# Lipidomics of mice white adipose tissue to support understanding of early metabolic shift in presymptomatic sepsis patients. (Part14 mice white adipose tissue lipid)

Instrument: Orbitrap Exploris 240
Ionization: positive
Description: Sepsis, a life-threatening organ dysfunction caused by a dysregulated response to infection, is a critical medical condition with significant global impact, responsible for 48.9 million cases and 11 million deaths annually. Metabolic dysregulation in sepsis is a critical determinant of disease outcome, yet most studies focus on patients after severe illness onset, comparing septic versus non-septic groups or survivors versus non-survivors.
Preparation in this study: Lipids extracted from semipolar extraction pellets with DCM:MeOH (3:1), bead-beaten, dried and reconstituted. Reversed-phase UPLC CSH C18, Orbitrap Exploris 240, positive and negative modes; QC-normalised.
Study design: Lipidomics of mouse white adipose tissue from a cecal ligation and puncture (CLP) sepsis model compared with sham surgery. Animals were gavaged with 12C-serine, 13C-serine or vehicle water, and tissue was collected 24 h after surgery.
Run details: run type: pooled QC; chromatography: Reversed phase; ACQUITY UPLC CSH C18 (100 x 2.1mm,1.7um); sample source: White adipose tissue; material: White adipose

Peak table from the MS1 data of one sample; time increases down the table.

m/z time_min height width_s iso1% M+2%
980.863 16.20 7.7e5 4 63 -
1425.391 16.22 2.6e6 4 113 94
1424.391 16.22 1.8e6 4 - -
929.757 16.22 8.9e5 4 68 31
1100.313 16.24 5.3e6 3 204 -
936.789 16.25 3.0e6 3 132 -
936.289 16.25 1.6e6 3 - -
834.755 16.25 1.0e6 5 - -
860.770 16.26 2.1e6 4 59 23
865.726 16.26 1.1e6 4 62 18
881.700 16.26 5.7e5 4 65 30
886.786 16.27 1.7e6 5 62 -
891.742 16.28 7.8e5 5 61 20
834.754 16.35 5.9e6 4 57 16
1137.321 16.35 3.5e6 3 - -
850.728 16.35 2.4e6 4 61 23
885.861 16.36 4.7e6 4 60 20
871.846 16.36 2.6e6 4 52 16
857.830 16.36 1.5e6 4 54 18
828.791 16.36 8.4e5 4 - -
843.684 16.36 8.0e5 3 52 -
822.755 16.37 4.7e6 5 55 18
973.297 16.37 1.8e6 3 164 -
827.710 16.37 1.7e6 3 51 17
796.739 16.37 1.4e6 6 63 23
864.802 16.37 1.0e6 4 59 -
1498.409 16.37 6.3e5 3 143 -
869.700 16.38 2.7e6 5 60 25
878.812 16.38 2.0e6 6 46 12
852.798 16.38 6.4e5 6 54 -
853.726 16.39 6.5e6 5 60 20
890.817 16.40 4.4e6 5 66 21
895.715 16.42 7.1e6 5 66 27
202.078 16.42 3.3e6 5 13 -
921.731 16.43 6.4e6 5 64 26
915.816 16.43 7.0e5 5 - -
970.878 16.43 6.6e5 5 61 -
203.086 16.43 6.2e5 5 - -
926.817 16.44 5.5e6 4 72 -
1174.331 16.45 2.6e6 3 222 -
982.880 16.45 1.3e6 4 81 -
968.865 16.45 8.1e5 4 64 -
954.848 16.45 6.6e5 4 89 -
931.774 16.46 1.3e6 4 68 25
947.747 16.46 7.6e5 3 - -
1010.307 16.49 1.0e6 3 170 -
810.755 16.52 6.5e5 9 55 17
862.786 16.54 8.9e5 5 60 -
1211.841 16.56 3.8e6 3 156 -
1211.340 16.56 1.6e6 3 - -
888.802 16.56 1.2e6 5 61 -
893.757 16.56 6.9e5 5 61 18
914.817 16.56 5.9e5 5 66 -
1072.307 16.59 1.1e6 3 97 97
1146.327 16.59 9.9e5 3 111 107
999.290 16.59 9.8e5 3 90 55
998.289 16.59 9.3e5 3 - -
1220.346 16.59 7.9e5 3 120 -
1294.364 16.59 6.4e5 3 123 -
1047.317 16.61 7.0e5 4 201 -
1248.349 16.65 1.2e6 3 208 -
855.741 16.66 3.4e6 5 60 22
871.715 16.66 1.5e6 5 58 26
881.757 16.67 7.0e6 4 60 21
906.848 16.67 4.4e6 4 56 18
918.849 16.67 3.7e6 4 63 21
897.731 16.67 3.2e6 5 64 27
923.747 16.67 2.8e6 5 62 27
824.770 16.67 2.4e6 5 58 16
892.833 16.67 1.6e6 5 68 22
880.832 16.67 1.3e6 5 56 21
829.725 16.67 9.0e5 5 62 21
958.880 16.68 7.3e6 5 68 27
907.773 16.68 6.2e6 5 65 23
944.865 16.68 3.3e6 5 75 27
928.833 16.70 3.9e6 4 70 -
984.895 16.70 1.5e6 4 77 35
933.789 16.70 1.2e6 5 74 20
970.880 16.70 6.8e5 4 71 -
949.763 16.70 6.5e5 4 73 32
1084.827 16.71 1.1e6 3 135 -
1285.359 16.74 7.8e5 3 235 -
1338.278 16.85 1.3e6 3 91 46
1333.322 16.85 6.6e5 3 103 51
1359.878 16.91 9.2e5 3 194 -
904.833 16.94 1.6e6 5 65 31
878.817 16.94 1.2e6 4 57 28
960.895 16.94 8.7e5 5 65 27
930.849 16.94 8.4e5 5 68 -
909.788 16.94 8.2e5 5 66 20
934.879 16.94 6.8e5 4 65 20
883.773 16.94 5.7e5 5 58 22
852.801 16.95 9.0e5 5 59 20
908.864 16.95 5.9e5 4 59 19
880.833 17.21 6.9e5 4 58 18
228.105 19.45 7.6e5 197 - -
360.363 20.99 1.5e6 206 27 4
295.957 21.00 7.2e5 61 7 -
488.301 21.01 5.7e5 3 - -
226.952 21.03 1.4e6 8 3 -
497.480 21.03 6.2e5 3 68 -
430.914 21.04 6.1e5 6 - -
288.922 21.05 8.9e5 12 4 -
